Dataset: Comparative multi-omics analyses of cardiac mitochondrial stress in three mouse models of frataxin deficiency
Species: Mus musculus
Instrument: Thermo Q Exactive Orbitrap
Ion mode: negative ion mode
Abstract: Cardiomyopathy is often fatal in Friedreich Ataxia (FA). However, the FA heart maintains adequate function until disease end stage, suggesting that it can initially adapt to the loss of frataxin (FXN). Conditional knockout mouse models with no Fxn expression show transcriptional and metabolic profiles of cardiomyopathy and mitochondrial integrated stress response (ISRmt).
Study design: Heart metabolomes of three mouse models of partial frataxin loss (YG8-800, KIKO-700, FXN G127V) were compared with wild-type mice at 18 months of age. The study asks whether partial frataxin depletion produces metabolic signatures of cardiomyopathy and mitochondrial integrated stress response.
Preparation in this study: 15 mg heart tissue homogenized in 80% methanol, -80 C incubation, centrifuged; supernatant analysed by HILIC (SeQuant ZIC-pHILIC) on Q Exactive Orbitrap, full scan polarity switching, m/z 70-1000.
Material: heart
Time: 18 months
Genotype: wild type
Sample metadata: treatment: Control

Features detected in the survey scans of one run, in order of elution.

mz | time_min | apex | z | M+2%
198.975 | 9.48 | 2.1e4 | - | -
305.023 | 9.50 | 1.0e5 | - | -
263.012 | 9.50 | 5.5e4 | - | -
263.031 | 9.50 | 3.8e4 | - | -
237.950 | 9.50 | 2.4e4 | - | -
177.047 | 9.50 | 2.1e4 | - | -
286.912 | 9.52 | 9.8e4 | - | -
173.957 | 9.52 | 9.5e4 | - | -
232.925 | 9.52 | 9.1e4 | - | -
154.947 | 9.52 | 7.2e4 | - | -
174.955 | 9.52 | 5.8e4 | - | -
204.970 | 9.52 | 3.6e4 | - | -
328.984 | 9.52 | 3.0e4 | - | -
273.883 | 9.52 | 2.2e4 | - | -
292.946 | 9.52 | 2.1e4 | - | -
232.979 | 9.55 | 1.9e5 | - | -
195.906 | 9.55 | 1.1e5 | - | -
313.931 | 9.55 | 1.0e5 | - | -
118.969 | 9.55 | 7.2e4 | - | -
246.981 | 9.55 | 6.9e4 | - | -
117.929 | 9.55 | 5.1e4 | - | -
196.903 | 9.55 | 2.8e4 | - | -
209.066 | 9.55 | 2.8e4 | - | -
338.109 | 9.55 | 2.7e4 | - | -
272.883 | 9.57 | 9.9e4 | - | -
128.010 | 9.57 | 4.9e4 | - | -
387.026 | 9.57 | 4.8e4 | - | -
192.911 | 9.57 | 3.7e4 | - | -
246.042 | 9.57 | 3.1e4 | - | -
178.973 | 9.57 | 2.7e4 | - | -
248.057 | 9.57 | 2.3e4 | - | -
164.039 | 9.59 | 1.2e5 | - | -
288.909 | 9.59 | 4.1e4 | - | -
236.953 | 9.59 | 3.2e4 | - | -
119.039 | 9.59 | 3.2e4 | - | -
345.015 | 9.59 | 3.2e4 | - | -
196.029 | 9.59 | 2.7e4 | - | -
152.996 | 9.61 | 4.9e4 | - | -
236.077 | 9.61 | 3.0e4 | - | -
185.057 | 9.61 | 2.4e4 | - | -
83.014 | 9.61 | 2.3e4 | - | -
330.060 | 9.61 | 2.1e4 | - | -
209.934 | 9.63 | 5.2e4 | - | -
210.932 | 9.65 | 2.0e5 | - | -
204.088 | 9.65 | 4.9e4 | - | -
455.097 | 9.65 | 4.2e4 | - | -
302.073 | 9.65 | 3.4e4 | - | -
146.082 | 9.65 | 2.8e4 | - | -
277.051 | 9.65 | 2.5e4 | - | -
275.054 | 9.68 | 6.4e4 | - | -
89.028 | 9.68 | 2.9e4 | - | -
390.981 | 9.68 | 2.5e4 | - | -
177.033 | 9.68 | 2.4e4 | - | -
806.131 | 9.70 | 1.3e5 | 1 | -
217.108 | 9.70 | 3.9e4 | - | -
376.071 | 9.70 | 3.2e4 | - | -
232.094 | 9.70 | 2.9e4 | - | -
316.050 | 9.70 | 2.5e4 | - | -
372.970 | 9.70 | 2.2e4 | - | -
149.045 | 9.72 | 2.4e5 | - | -
294.068 | 9.72 | 1.2e5 | - | -
234.047 | 9.72 | 5.1e4 | - | -
354.077 | 9.72 | 3.7e4 | - | -
127.999 | 9.72 | 2.7e4 | - | -
423.153 | 9.72 | 2.4e4 | - | -
122.976 | 9.74 | 2.9e5 | - | -
274.177 | 9.74 | 2.3e5 | 1 | -
152.044 | 9.74 | 1.3e5 | - | -
140.986 | 9.74 | 1.2e5 | - | -
365.116 | 9.74 | 9.0e4 | - | -
937.200 | 9.74 | 6.5e4 | 1 | -
305.095 | 9.74 | 4.8e4 | - | -
240.055 | 9.74 | 4.5e4 | - | -
136.892 | 9.74 | 4.3e4 | - | -
312.130 | 9.74 | 3.8e4 | - | -
87.131 | 9.74 | 2.9e4 | - | -
447.120 | 9.74 | 2.9e4 | - | -
188.021 | 9.76 | 2.6e5 | - | -
391.571 | 9.76 | 1.6e5 | 2 | -
134.895 | 9.76 | 1.1e5 | - | -
254.034 | 9.76 | 6.9e4 | - | -
341.072 | 9.76 | 5.8e4 | - | -
454.240 | 9.76 | 5.7e4 | - | -
270.065 | 9.76 | 4.2e4 | - | -
308.099 | 9.76 | 3.9e4 | - | -
228.051 | 9.78 | 8.9e4 | - | -
163.061 | 9.78 | 8.0e4 | - | -
130.055 | 9.78 | 4.1e4 | - | -
406.902 | 9.78 | 3.7e4 | - | -
392.166 | 9.78 | 3.4e4 | - | -
149.010 | 9.78 | 3.1e4 | - | -
208.054 | 9.78 | 2.2e4 | - | -
436.165 | 9.80 | 1.8e5 | 1 | -
141.980 | 9.80 | 1.5e5 | - | -
211.084 | 9.80 | 1.5e5 | - | -
341.150 | 9.80 | 1.3e5 | - | -
419.178 | 9.80 | 1.3e5 | 1 | -
215.039 | 9.80 | 1.2e5 | - | -
203.104 | 9.80 | 1.1e5 | - | -
285.083 | 9.80 | 5.9e4 | - | -
540.216 | 9.80 | 5.5e4 | - | -
343.122 | 9.80 | 4.5e4 | - | -
152.002 | 9.80 | 3.3e4 | - | -
698.303 | 9.80 | 3.0e4 | - | -
152.072 | 9.80 | 2.1e4 | - | -
299.087 | 9.82 | 9.5e4 | - | -
671.286 | 9.82 | 3.1e4 | - | -
319.090 | 9.82 | 2.7e4 | - | -
414.183 | 9.82 | 2.6e4 | - | -
268.105 | 9.82 | 2.4e4 | - | -
294.993 | 9.84 | 1.6e5 | - | -
310.115 | 9.84 | 1.3e5 | - | -
293.068 | 9.84 | 7.0e4 | - | -
245.043 | 9.84 | 6.8e4 | - | -
304.027 | 9.84 | 3.9e4 | - | -
302.101 | 9.84 | 3.4e4 | - | -
119.030 | 9.84 | 3.2e4 | - | -
220.082 | 9.84 | 3.1e4 | - | -
109.029 | 9.84 | 2.6e4 | - | -
185.118 | 9.84 | 2.3e4 | - | -
118.918 | 9.86 | 7.9e4 | - | -
281.093 | 9.86 | 5.6e4 | - | -
780.373 | 9.86 | 3.3e4 | - | -
177.032 | 9.86 | 2.5e4 | - | -
139.040 | 9.86 | 2.4e4 | - | -
360.011 | 9.86 | 2.3e4 | - | -
649.304 | 9.88 | 1.2e5 | 1 | -
292.072 | 9.88 | 9.9e4 | - | -
201.077 | 9.88 | 3.6e4 | - | -
284.110 | 9.88 | 3.3e4 | - | -
148.015 | 9.88 | 3.2e4 | - | -
189.088 | 9.90 | 1.8e5 | - | -
162.041 | 9.90 | 7.9e4 | - | -
311.109 | 9.90 | 7.5e4 | - | -
273.120 | 9.90 | 6.2e4 | - | -
911.442 | 9.90 | 3.9e4 | - | -
138.031 | 9.90 | 3.8e4 | - | -
247.118 | 9.90 | 3.2e4 | - | -
158.127 | 9.90 | 2.5e4 | - | -
159.102 | 9.90 | 2.3e4 | - | -
302.055 | 9.92 | 2.3e5 | 1 | -
124.004 | 9.92 | 1.4e5 | - | -
130.056 | 9.92 | 1.2e5 | 1 | 27
104.035 | 9.92 | 4.3e4 | - | -
518.234 | 9.92 | 3.8e4 | - | -
101.036 | 9.92 | 3.1e4 | - | -
228.064 | 9.94 | 2.6e5 | - | -
103.004 | 9.94 | 1.7e5 | - | -
297.108 | 9.94 | 1.5e5 | - | -
88.018 | 9.94 | 1.3e5 | - | -
226.050 | 9.94 | 6.4e4 | - | -
304.079 | 9.94 | 3.2e4 | - | -
125.044 | 9.94 | 2.2e4 | - | -
190.072 | 9.96 | 2.9e5 | 1 | -
89.037 | 9.96 | 1.5e5 | - | -
262.128 | 9.96 | 1.1e5 | - | -
238.050 | 9.96 | 7.4e4 | - | -
343.198 | 9.96 | 2.9e4 | - | -
916.478 | 9.98 | 1.7e5 | 1 | -
282.033 | 9.98 | 1.2e5 | 1 | 31
159.066 | 9.98 | 1.1e5 | - | -
97.028 | 9.98 | 5.0e4 | - | -
299.105 | 9.98 | 4.8e4 | - | -
220.094 | 9.98 | 4.0e4 | - | -
96.020 | 9.98 | 3.1e4 | - | -
232.094 | 9.98 | 2.6e4 | - | -
821.386 | 9.98 | 2.4e4 | - | -
130.102 | 10.00 | 1.7e5 | - | -
130.024 | 10.00 | 1.6e5 | - | -
168.036 | 10.00 | 1.3e5 | - | -
189.040 | 10.00 | 6.8e4 | - | -
272.074 | 10.00 | 6.3e4 | - | -
180.041 | 10.00 | 5.6e4 | - | -
176.046 | 10.00 | 3.6e4 | - | -
207.034 | 10.00 | 3.3e4 | - | -
154.054 | 10.02 | 8.5e4 | - | -
160.061 | 10.02 | 7.0e4 | - | -
216.013 | 10.02 | 6.2e4 | - | -
130.073 | 10.02 | 5.3e4 | - | -
245.114 | 10.02 | 4.9e4 | - | -
88.047 | 10.02 | 4.3e4 | - | -
228.039 | 10.02 | 3.9e4 | - | -
136.015 | 10.02 | 2.5e4 | - | -
118.046 | 10.04 | 1.3e5 | - | -
249.120 | 10.04 | 1.2e5 | - | -
124.999 | 10.04 | 1.2e5 | - | -
142.998 | 10.04 | 1.2e5 | - | -
148.033 | 10.04 | 7.1e4 | - | -
414.170 | 10.04 | 6.7e4 | - | -
113.049 | 10.04 | 5.0e4 | - | -
380.189 | 10.04 | 3.5e4 | - | -
210.033 | 10.04 | 2.9e4 | - | -
134.036 | 10.04 | 2.7e4 | - | -
177.033 | 10.04 | 2.7e4 | - | -
306.100 | 10.06 | 1.4e5 | - | -
366.108 | 10.06 | 1.3e5 | - | -
361.007 | 10.06 | 9.8e4 | - | -
690.316 | 10.06 | 7.6e4 | - | -
164.994 | 10.06 | 4.9e4 | - | -
328.078 | 10.06 | 4.0e4 | - | -
185.045 | 10.06 | 3.3e4 | - | -
83.014 | 10.06 | 2.7e4 | - | -
293.176 | 10.06 | 2.5e4 | - | -
74.025 | 10.08 | 2.5e5 | - | -
310.078 | 10.08 | 1.2e5 | - | -
119.048 | 10.08 | 1.1e5 | - | -
359.150 | 10.08 | 9.1e4 | - | -
239.140 | 10.08 | 8.8e4 | - | -
676.322 | 10.08 | 8.6e4 | - | -
292.067 | 10.08 | 8.5e4 | - | -
545.253 | 10.08 | 7.7e4 | - | -
202.083 | 10.08 | 7.4e4 | - | -
169.007 | 10.08 | 7.3e4 | - | -
214.039 | 10.08 | 5.8e4 | - | -
283.068 | 10.08 | 5.5e4 | - | -
309.094 | 10.08 | 5.0e4 | - | -
241.092 | 10.08 | 5.0e4 | - | -
253.987 | 10.08 | 4.6e4 | - | -
559.246 | 10.08 | 4.3e4 | - | -
305.104 | 10.08 | 4.2e4 | - | -
807.390 | 10.08 | 4.2e4 | - | -
134.025 | 10.08 | 3.5e4 | - | -
152.072 | 10.08 | 2.9e4 | - | -
346.089 | 10.08 | 2.5e4 | - | -
414.183 | 10.08 | 2.3e4 | - | -
155.059 | 10.10 | 3.0e5 | - | -
188.021 | 10.10 | 2.7e5 | - | -
72.009 | 10.10 | 2.0e5 | - | -
436.165 | 10.10 | 1.4e5 | - | -
137.986 | 10.10 | 1.2e5 | - | -
190.018 | 10.10 | 8.3e4 | - | -
378.104 | 10.10 | 5.2e4 | - | -
150.001 | 10.10 | 4.3e4 | - | -
285.131 | 10.10 | 4.2e4 | - | -
139.051 | 10.10 | 4.0e4 | - | -
141.056 | 10.10 | 3.8e4 | - | -
416.201 | 10.10 | 3.8e4 | - | -
232.046 | 10.10 | 3.3e4 | - | -
323.079 | 10.10 | 3.2e4 | - | -
379.068 | 10.10 | 3.0e4 | - | -
678.339 | 10.10 | 2.8e4 | - | -
87.045 | 10.10 | 2.8e4 | - | -
264.058 | 10.10 | 2.7e4 | - | -
199.097 | 10.10 | 2.3e4 | - | -
271.102 | 10.12 | 2.0e5 | - | -
118.047 | 10.12 | 1.4e5 | - | -
88.044 | 10.12 | 1.4e5 | - | -
174.041 | 10.12 | 1.3e5 | - | -
132.030 | 10.12 | 1.0e5 | - | -
110.036 | 10.12 | 8.2e4 | - | -
217.057 | 10.12 | 7.5e4 | - | -
118.084 | 10.12 | 6.9e4 | - | -
239.040 | 10.12 | 6.3e4 | - | -
173.045 | 10.12 | 6.1e4 | - | -
88.045 | 10.12 | 5.4e4 | - | -
460.164 | 10.12 | 5.1e4 | - | -
100.961 | 10.12 | 4.7e4 | - | -
98.007 | 10.12 | 4.5e4 | - | -
136.051 | 10.12 | 4.3e4 | - | -
131.071 | 10.12 | 4.1e4 | - | -
188.067 | 10.12 | 4.0e4 | - | -
365.116 | 10.12 | 3.3e4 | - | -
149.061 | 10.12 | 3.0e4 | - | -
243.087 | 10.12 | 2.9e4 | - | -
160.025 | 10.12 | 2.9e4 | - | -
290.088 | 10.12 | 2.6e4 | - | -
115.051 | 10.12 | 2.5e4 | - | -
100.040 | 10.12 | 2.4e4 | - | -
237.124 | 10.14 | 2.4e5 | 1 | -
331.113 | 10.14 | 2.1e5 | - | -
239.077 | 10.14 | 1.8e5 | - | -
170.043 | 10.14 | 1.6e5 | - | -
212.021 | 10.14 | 1.0e5 | - | -
295.102 | 10.14 | 6.5e4 | - | -
159.041 | 10.14 | 5.5e4 | - | -
381.132 | 10.14 | 5.5e4 | - | -
154.011 | 10.14 | 5.3e4 | - | -
341.072 | 10.14 | 5.0e4 | - | -
140.046 | 10.14 | 4.7e4 | - | -
115.921 | 10.14 | 3.9e4 | - | -
171.041 | 10.14 | 3.6e4 | - | -
236.077 | 10.14 | 3.6e4 | - | -
205.046 | 10.14 | 3.1e4 | - | -
242.103 | 10.14 | 2.8e4 | - | -
144.045 | 10.14 | 2.4e4 | - | -
113.024 | 10.16 | 3.0e5 | - | -
161.045 | 10.16 | 2.9e5 | - | -
94.980 | 10.16 | 1.7e5 | - | -
140.986 | 10.16 | 1.5e5 | - | -
116.929 | 10.16 | 1.3e5 | - | -
166.018 | 10.16 | 1.3e5 | - | -
292.016 | 10.16 | 1.2e5 | - | -
145.014 | 10.16 | 1.0e5 | - | -
328.027 | 10.16 | 1.0e5 | - | -
71.014 | 10.16 | 9.8e4 | - | -
98.967 | 10.16 | 9.8e4 | - | -
268.104 | 10.16 | 9.5e4 | - | -
236.065 | 10.16 | 8.7e4 | - | -
161.009 | 10.16 | 8.4e4 | - | -
353.096 | 10.16 | 6.1e4 | - | -
209.066 | 10.16 | 5.8e4 | - | -
184.028 | 10.16 | 5.0e4 | - | -
189.077 | 10.16 | 4.7e4 | - | -
142.014 | 10.16 | 4.5e4 | - | -
200.054 | 10.16 | 4.5e4 | - | -
230.052 | 10.16 | 4.3e4 | - | -
430.110 | 10.16 | 4.2e4 | - | -
130.957 | 10.16 | 3.7e4 | - | -
294.068 | 10.16 | 3.7e4 | - | -
255.077 | 10.16 | 3.6e4 | - | -
190.039 | 10.16 | 3.6e4 | - | -
174.954 | 10.16 | 3.4e4 | - | -
144.038 | 10.16 | 3.3e4 | - | -
155.010 | 10.16 | 3.2e4 | - | -
182.009 | 10.16 | 3.2e4 | - | -
154.037 | 10.16 | 3.1e4 | - | -
236.004 | 10.16 | 3.0e4 | - | -
188.093 | 10.16 | 3.0e4 | - | -
182.046 | 10.16 | 2.3e4 | - | -
301.059 | 10.18 | 3.0e5 | - | -
181.966 | 10.18 | 1.7e5 | - | -
208.985 | 10.18 | 1.2e5 | - | -
232.979 | 10.18 | 8.0e4 | - | -
226.012 | 10.18 | 7.3e4 | - | -
183.963 | 10.18 | 5.1e4 | - | -
288.076 | 10.18 | 4.6e4 | - | -
170.082 | 10.18 | 4.3e4 | - | -
116.972 | 10.18 | 3.3e4 | - | -
176.020 | 10.18 | 2.7e4 | - | -
228.009 | 10.18 | 2.6e4 | - | -
210.983 | 10.18 | 2.4e4 | - | -
167.013 | 10.20 | 2.1e5 | - | -
210.931 | 10.20 | 1.5e5 | - | -
191.067 | 10.20 | 1.0e5 | - | -
99.006 | 10.20 | 8.8e4 | - | -
424.055 | 10.20 | 6.0e4 | - | -
238.108 | 10.20 | 4.8e4 | - | -
173.957 | 10.20 | 4.3e4 | - | -
195.906 | 10.20 | 3.9e4 | - | -
255.009 | 10.20 | 3.8e4 | - | -
211.036 | 10.20 | 3.7e4 | - | -
209.934 | 10.20 | 3.6e4 | - | -
106.041 | 10.20 | 3.4e4 | - | -
154.947 | 10.20 | 3.4e4 | - | -
139.007 | 10.20 | 3.1e4 | - | -
112.023 | 10.20 | 2.7e4 | - | -
125.047 | 10.20 | 2.7e4 | - | -
152.996 | 10.20 | 2.2e4 | - | -
256.236 | 10.20 | 2.1e4 | - | -
260.114 | 10.22 | 2.3e5 | - | -
194.906 | 10.22 | 2.1e5 | - | -
226.039 | 10.22 | 1.9e5 | - | -
273.000 | 10.22 | 1.4e5 | - | -
300.039 | 10.22 | 1.2e5 | - | -
254.015 | 10.22 | 1.1e5 | - | -
418.000 | 10.22 | 1.1e5 | - | -
235.953 | 10.22 | 1.1e5 | - | -
184.061 | 10.22 | 1.0e5 | - | -
505.106 | 10.22 | 8.3e4 | - | -
286.978 | 10.22 | 7.2e4 | - | -
272.008 | 10.22 | 4.8e4 | - | -
406.902 | 10.22 | 4.3e4 | - | -
392.040 | 10.22 | 4.1e4 | - | -
285.113 | 10.22 | 4.0e4 | - | -
165.019 | 10.22 | 3.8e4 | - | -
119.039 | 10.22 | 3.4e4 | - | -
270.065 | 10.22 | 3.3e4 | - | -
126.905 | 10.22 | 2.9e4 | - | -
177.032 | 10.22 | 2.6e4 | - | -
130.998 | 10.22 | 2.6e4 | - | -
149.989 | 10.22 | 2.4e4 | - | -
208.000 | 10.22 | 2.2e4 | - | -
161.057 | 10.24 | 9.9e4 | - | -
299.969 | 10.24 | 8.6e4 | - | -
127.999 | 10.24 | 7.9e4 | - | -
298.971 | 10.24 | 7.7e4 | - | -
543.016 | 10.24 | 7.5e4 | - | -
156.001 | 10.24 | 7.3e4 | - | -
375.950 | 10.24 | 6.7e4 | - | -
630.121 | 10.24 | 5.1e4 | - | -
150.001 | 10.24 | 4.8e4 | - | -
396.005 | 10.24 | 4.2e4 | - | -
187.061 | 10.24 | 4.1e4 | - | -
510.143 | 10.24 | 4.0e4 | - | -
164.000 | 10.24 | 3.9e4 | - | -
137.010 | 10.24 | 2.8e4 | - | -
177.048 | 10.24 | 2.5e4 | - | -
92.034 | 10.24 | 2.3e4 | - | -
192.103 | 10.24 | 2.1e4 | - | -
521.033 | 10.26 | 2.1e5 | - | -
396.018 | 10.26 | 5.5e4 | - | -
372.971 | 10.26 | 5.3e4 | - | -
523.028 | 10.26 | 4.2e4 | - | -
755.135 | 10.26 | 3.3e4 | - | -
152.046 | 10.26 | 3.2e4 | - | -
271.105 | 10.26 | 3.0e4 | - | -
316.034 | 10.28 | 1.3e5 | - | -
646.048 | 10.28 | 9.9e4 | - | -
771.062 | 10.28 | 9.1e4 | - | -
896.076 | 10.28 | 7.2e4 | - | -
